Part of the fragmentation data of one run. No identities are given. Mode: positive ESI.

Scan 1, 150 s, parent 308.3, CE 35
-----
175.0(17)
177.1(11)
202.0(48)
204.1(21)
209.1(21)
235.1(36)
244.1(100)
245.2(46)
246.0(71)
261.1(24)
265.8(68)
266.9(25)
268.0(41)
280.0(88)
281.0(23)
282.1(84)
289.3(13)
290.1(28)
-----

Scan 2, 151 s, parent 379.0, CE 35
-----
309.9(100)
310.9(14)
312.0(30)
-----

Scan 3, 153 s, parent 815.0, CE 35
-----
242.1(8)
341.9(7)
343.9(20)
346.1(21)
437.9(92)
438.9(17)
439.9(100)
440.9(10)
442.0(16)
455.5(12)
457.3(8)
531.9(13)
534.0(16)
617.2(6)
619.1(9)
804.3(5)
-----

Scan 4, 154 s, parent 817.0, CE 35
-----
242.2(6)
343.9(8)
346.0(16)
348.1(5)
438.0(43)
439.2(15)
440.0(100)
440.9(13)
441.9(48)
442.9(6)
444.0(5)
457.7(7)
459.3(5)
531.9(7)
534.0(12)
536.2(6)
619.1(8)
-----

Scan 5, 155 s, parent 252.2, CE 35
-----
207.0(100)
208.0(10)
-----

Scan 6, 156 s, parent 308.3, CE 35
-----
174.9(14)
202.1(34)
203.9(19)
208.2(12)
209.2(14)
235.2(40)
244.0(100)
245.0(40)
246.0(58)
261.1(35)
262.0(12)
265.8(65)
266.9(25)
267.9(31)
280.0(72)
281.2(31)
282.0(66)
289.9(38)
-----

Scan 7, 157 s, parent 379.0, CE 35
-----
310.0(100)
311.0(14)
312.0(30)
-----

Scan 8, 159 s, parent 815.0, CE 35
-----
242.2(11)
343.8(21)
346.1(16)
437.9(100)
439.0(14)
439.9(99)
441.0(8)
442.1(15)
455.4(11)
457.5(12)
532.0(12)
534.0(13)
617.1(5)
619.0(5)
-----

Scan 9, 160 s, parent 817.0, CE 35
-----
242.1(7)
344.1(11)
346.0(14)
348.0(7)
437.9(45)
439.0(9)
439.9(100)
441.0(16)
441.9(45)
443.1(5)
444.1(4)
457.6(11)
531.9(8)
533.9(13)
535.1(4)
536.1(5)
619.1(8)
-----

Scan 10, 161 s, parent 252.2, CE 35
-----
207.1(100)
208.1(9)
-----

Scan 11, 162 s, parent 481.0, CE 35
-----
438.0(12)
439.2(20)
440.0(100)
441.0(15)
457.6(17)
-----

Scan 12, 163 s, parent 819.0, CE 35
-----
242.1(8)
244.1(8)
344.1(9)
345.9(17)
348.1(13)
438.0(19)
440.0(100)
441.0(22)
442.0(86)
443.0(11)
444.0(19)
457.5(12)
459.5(8)
533.9(13)
535.0(4)
535.9(8)
619.1(7)
621.1(5)
-----

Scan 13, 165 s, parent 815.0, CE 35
-----
242.1(8)
344.0(21)
345.4(4)
346.1(12)
438.0(93)
439.1(12)
440.0(100)
441.0(12)
442.0(19)
455.5(9)
457.5(6)
531.9(12)
533.2(5)
534.0(14)
617.1(4)
618.9(7)
804.4(4)
-----

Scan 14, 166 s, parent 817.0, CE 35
-----
242.1(10)
244.1(4)
344.1(8)
346.1(15)
347.9(7)
437.9(42)
439.1(10)
440.0(100)
441.0(16)
442.0(43)
457.1(7)
457.7(6)
459.5(5)
531.9(6)
533.8(15)
534.9(5)
535.9(4)
619.0(8)
-----

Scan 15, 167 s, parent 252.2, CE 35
-----
207.1(100)
208.2(11)
-----

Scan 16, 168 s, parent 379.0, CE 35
-----
309.9(100)
310.9(12)
311.9(29)
-----

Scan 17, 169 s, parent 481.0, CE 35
-----
438.0(24)
439.2(21)
440.0(100)
441.1(16)
457.4(20)
-----

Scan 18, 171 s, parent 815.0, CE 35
-----
242.1(10)
244.1(4)
342.1(4)
344.0(21)
346.0(16)
437.9(100)
438.9(17)
440.0(90)
441.0(9)
442.1(18)
455.5(11)
456.3(5)
457.4(11)
459.0(4)
531.9(14)
533.9(17)
617.0(5)
619.1(4)
-----

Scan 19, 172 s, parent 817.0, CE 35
-----
242.1(6)
344.0(10)
345.9(17)
348.0(8)
438.0(41)
439.2(16)
440.0(100)
441.1(23)
442.0(36)
443.0(6)
443.9(4)
455.6(6)
457.0(5)
457.7(7)
534.0(14)
536.1(4)
-----

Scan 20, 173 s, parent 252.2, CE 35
-----
207.0(100)
208.1(11)
-----

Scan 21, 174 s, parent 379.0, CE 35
-----
309.9(100)
310.9(12)
312.0(27)
-----

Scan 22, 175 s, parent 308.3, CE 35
-----
174.9(16)
201.9(43)
204.0(29)
209.1(19)
235.2(54)
244.1(100)
245.1(38)
246.1(87)
247.1(14)
261.1(27)
266.0(64)
267.0(35)
267.9(27)
280.0(68)
281.0(15)
282.0(96)
290.0(39)
291.1(16)
-----

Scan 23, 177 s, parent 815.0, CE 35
-----
242.1(9)
244.1(4)
344.1(15)
346.1(17)
437.9(93)
439.0(16)
440.0(100)
441.1(10)
442.0(18)
455.4(10)
457.5(9)
531.9(18)
534.0(13)
617.1(5)
619.1(9)
738.5(4)
-----

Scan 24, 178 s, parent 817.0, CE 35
-----
242.1(9)
344.0(14)
346.0(17)
348.0(6)
438.0(49)
439.3(16)
440.0(100)
441.0(22)
442.0(44)
443.1(4)
455.5(6)
457.4(12)
532.0(8)
534.0(14)
535.0(4)
535.9(4)
619.1(5)
-----

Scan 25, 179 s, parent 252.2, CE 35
-----
207.0(100)
208.1(9)
-----

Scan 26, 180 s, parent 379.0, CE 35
-----
310.0(100)
311.0(13)
312.0(28)
-----

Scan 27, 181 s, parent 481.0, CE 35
-----
438.0(11)
439.2(16)
440.0(100)
441.0(17)
456.7(5)
457.6(14)
-----

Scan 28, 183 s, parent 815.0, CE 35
-----
242.2(6)
344.0(18)
346.0(17)
438.0(100)
439.2(19)
440.0(89)
441.1(9)
441.9(16)
455.4(11)
457.6(8)
532.0(13)
534.0(12)
617.0(6)
619.0(6)
804.5(5)
-----

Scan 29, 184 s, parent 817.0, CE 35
-----
242.2(8)
343.9(9)
346.0(17)
347.9(7)
437.9(42)
439.0(10)
440.0(100)
441.0(12)
442.0(45)
443.0(5)
457.5(8)
531.9(5)
533.9(18)
536.0(5)
619.1(4)
-----

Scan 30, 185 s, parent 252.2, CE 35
-----
207.1(100)
208.2(11)
-----

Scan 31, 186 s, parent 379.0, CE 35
-----
310.0(100)
311.0(14)
312.1(30)
-----

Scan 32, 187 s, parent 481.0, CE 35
-----
438.0(21)
439.0(12)
440.0(100)
441.1(15)
456.6(4)
457.5(15)
-----

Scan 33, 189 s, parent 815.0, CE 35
-----
242.1(9)
344.0(13)
346.1(18)
437.9(90)
438.9(15)
440.0(100)
441.0(9)
442.1(19)
455.5(10)
457.3(11)
532.0(13)
534.0(12)
617.0(5)
619.0(6)
804.2(5)
-----

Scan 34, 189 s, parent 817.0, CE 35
-----
242.2(9)
344.0(13)
346.1(15)
348.2(7)
438.0(39)
439.3(18)
440.0(100)
440.9(17)
442.0(37)
443.1(5)
455.5(5)
457.7(8)
532.1(7)
533.8(13)
535.9(8)
619.0(5)
-----

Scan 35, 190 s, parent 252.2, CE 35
-----
207.0(100)
208.2(9)
-----

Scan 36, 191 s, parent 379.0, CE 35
-----
309.9(100)
310.9(14)
311.9(29)
-----

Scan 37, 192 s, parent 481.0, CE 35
-----
438.0(18)
438.9(13)
439.9(100)
441.0(19)
457.5(17)
-----

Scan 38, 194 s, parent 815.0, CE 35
-----
242.0(12)
341.8(5)
344.0(21)
346.0(12)
438.0(100)
439.0(15)
439.9(93)
441.1(12)
442.0(15)
455.5(13)
457.5(8)
532.0(19)
534.1(16)
535.9(4)
617.1(8)
619.2(5)
-----

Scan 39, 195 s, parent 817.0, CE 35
-----
242.1(5)
343.9(10)
346.1(21)
348.0(6)
438.0(41)
439.2(10)
440.0(100)
441.0(21)
442.0(55)
442.9(5)
444.1(5)
455.6(6)
457.0(5)
457.7(6)
533.9(17)
535.0(5)
536.0(7)
619.1(6)
-----

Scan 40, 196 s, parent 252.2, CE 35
-----
207.1(100)
208.1(12)
-----

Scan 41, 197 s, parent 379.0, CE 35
-----
309.9(100)
311.0(14)
312.0(29)
-----

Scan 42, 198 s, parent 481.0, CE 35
-----
438.0(15)
439.0(13)
440.0(100)
441.0(15)
457.5(16)
-----

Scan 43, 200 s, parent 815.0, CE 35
-----
242.1(8)
342.0(5)
344.0(18)
346.0(19)
438.0(96)
439.0(18)
440.0(100)
441.1(16)
441.9(18)
455.7(8)
457.6(16)
531.9(14)
534.0(14)
536.1(5)
617.1(4)
-----

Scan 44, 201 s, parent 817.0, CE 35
-----
242.2(9)
343.9(9)
345.9(16)
348.1(6)
438.0(51)
439.1(13)
440.0(100)
440.9(18)
441.9(48)
443.9(5)
455.5(8)
456.8(4)
457.6(10)
532.0(7)
534.1(14)
536.0(5)
619.1(7)
-----

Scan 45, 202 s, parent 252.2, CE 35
-----
207.1(100)
208.2(9)
-----

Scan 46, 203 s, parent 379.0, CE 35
-----
309.9(100)
310.9(14)
312.0(30)
-----

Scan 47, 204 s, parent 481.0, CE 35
-----
438.0(23)
439.0(13)
439.9(100)
441.0(17)
457.5(16)
-----

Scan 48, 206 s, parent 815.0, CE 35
-----
242.2(11)
342.1(5)
344.0(17)
346.0(15)
437.9(98)
439.1(18)
439.9(100)
440.9(9)
442.0(24)
455.7(11)
457.1(5)
457.7(9)
532.0(12)
534.0(14)
617.1(5)
738.8(5)
804.3(4)
-----

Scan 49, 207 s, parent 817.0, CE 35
-----
242.1(8)
343.9(10)
346.1(17)
348.1(6)
438.0(40)
439.0(7)
439.9(100)
440.9(16)
441.9(40)
455.5(7)
457.0(4)
457.7(8)
459.6(5)
532.0(6)
534.1(12)
536.1(4)
619.2(6)
-----

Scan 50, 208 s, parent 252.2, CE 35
-----
207.1(100)
208.2(8)
-----

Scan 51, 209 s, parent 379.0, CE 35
-----
309.9(100)
310.9(16)
311.9(27)
-----

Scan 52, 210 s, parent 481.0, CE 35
-----
438.0(13)
438.9(13)
440.0(100)
441.0(16)
457.6(15)
-----

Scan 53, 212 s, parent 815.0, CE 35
-----
242.1(10)
343.9(17)
346.1(13)
438.0(96)
439.0(17)
440.0(100)
441.0(10)
441.9(19)
455.5(10)
456.6(5)
457.6(10)
531.9(15)
534.1(16)
617.0(5)
619.0(9)
739.0(4)
804.3(4)
-----

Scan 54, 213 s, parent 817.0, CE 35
-----
242.1(7)
344.0(10)
346.0(16)
348.0(6)
437.9(38)
439.1(12)
440.0(100)
441.0(20)
442.0(35)
457.5(14)
459.4(5)
532.0(8)
533.9(11)
535.9(6)
619.1(8)
-----

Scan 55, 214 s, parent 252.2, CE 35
-----
207.0(100)
208.1(6)
-----

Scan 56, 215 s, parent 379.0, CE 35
-----
310.0(100)
311.0(14)
311.9(31)
-----

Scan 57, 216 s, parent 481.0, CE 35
-----
438.0(15)
439.0(11)
440.0(100)
441.1(14)
457.5(16)
-----

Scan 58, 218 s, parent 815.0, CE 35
-----
242.0(9)
342.0(4)
344.0(12)
346.1(15)
438.0(100)
439.0(13)
439.9(96)
440.9(10)
442.0(18)
455.4(8)
457.4(10)
531.9(12)
534.0(13)
617.0(7)
619.1(6)
804.4(5)
-----

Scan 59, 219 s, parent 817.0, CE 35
-----
242.0(8)
343.9(12)
346.1(17)
348.1(4)
438.0(42)
439.0(10)
440.0(100)
441.0(15)
441.9(41)
443.1(4)
457.6(12)
533.9(14)
535.9(7)
619.2(5)
-----

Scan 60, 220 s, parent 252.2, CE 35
-----
207.0(100)
208.1(9)
-----

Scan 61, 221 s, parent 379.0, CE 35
-----
310.0(100)
311.0(14)
312.0(31)
-----

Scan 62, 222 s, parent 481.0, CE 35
-----
438.0(25)
439.0(11)
439.9(100)
440.9(17)
456.8(5)
457.6(14)
-----

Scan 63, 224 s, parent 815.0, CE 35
-----
242.2(9)
342.0(4)
343.8(20)
346.0(15)
348.1(4)
438.0(100)
439.1(20)
440.0(96)
441.1(14)
442.0(17)
454.9(7)
455.6(8)
457.6(8)
531.9(14)
534.0(17)
617.0(9)
738.1(7)
-----

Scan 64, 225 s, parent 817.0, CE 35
-----
242.1(6)
343.9(11)
346.0(15)
347.9(9)
437.9(40)
439.1(13)
440.0(100)
440.9(15)
442.0(39)
455.4(5)
457.0(7)
457.8(4)
531.9(5)
534.0(18)
536.1(4)
619.1(6)
621.2(4)
-----

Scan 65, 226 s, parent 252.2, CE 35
-----
207.1(100)
208.2(13)
-----

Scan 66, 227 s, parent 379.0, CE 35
-----
310.0(100)
311.0(12)
312.0(29)
-----

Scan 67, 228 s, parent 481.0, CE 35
-----
437.9(16)
438.9(14)
440.0(100)
440.9(17)
456.9(6)
457.6(14)
-----

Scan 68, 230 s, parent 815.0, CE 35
-----
242.0(5)
342.1(4)
343.9(20)
346.0(22)
347.9(5)
437.9(100)
439.0(15)
440.0(92)
441.1(12)
442.1(20)
455.5(13)
457.0(5)
457.7(5)
531.9(16)
534.0(16)
617.2(5)
619.2(5)
738.0(4)
-----

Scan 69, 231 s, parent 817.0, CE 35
-----
242.1(10)
344.0(12)
346.1(16)
348.1(6)
438.0(50)
439.3(16)
440.0(100)
441.0(18)
442.0(43)
455.5(7)
457.5(13)
532.1(7)
533.8(14)
536.0(7)
619.2(6)
-----

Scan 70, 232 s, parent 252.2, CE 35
-----
207.0(100)
208.1(11)
-----

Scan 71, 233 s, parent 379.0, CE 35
-----
310.0(100)
311.0(13)
311.9(32)
-----

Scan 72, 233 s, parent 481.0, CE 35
-----
438.0(23)
439.0(12)
439.9(100)
441.0(17)
457.5(15)
-----

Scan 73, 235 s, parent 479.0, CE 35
-----
437.9(100)
438.9(18)
455.6(17)
-----

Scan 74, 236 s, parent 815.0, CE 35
-----
242.1(11)
342.1(4)
344.0(16)
346.0(18)
438.0(100)
439.0(20)
440.0(94)
440.9(9)
442.1(17)
455.3(6)
457.4(12)
531.9(10)
534.0(14)
617.2(5)
619.1(6)
738.8(5)
-----

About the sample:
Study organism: Lotus japonicus
Acquired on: LTQ-FT (Thermo Fisher Scientific)
This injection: ecotype: MG-20; organism: Lotus japonicus; tissue: stem
Study: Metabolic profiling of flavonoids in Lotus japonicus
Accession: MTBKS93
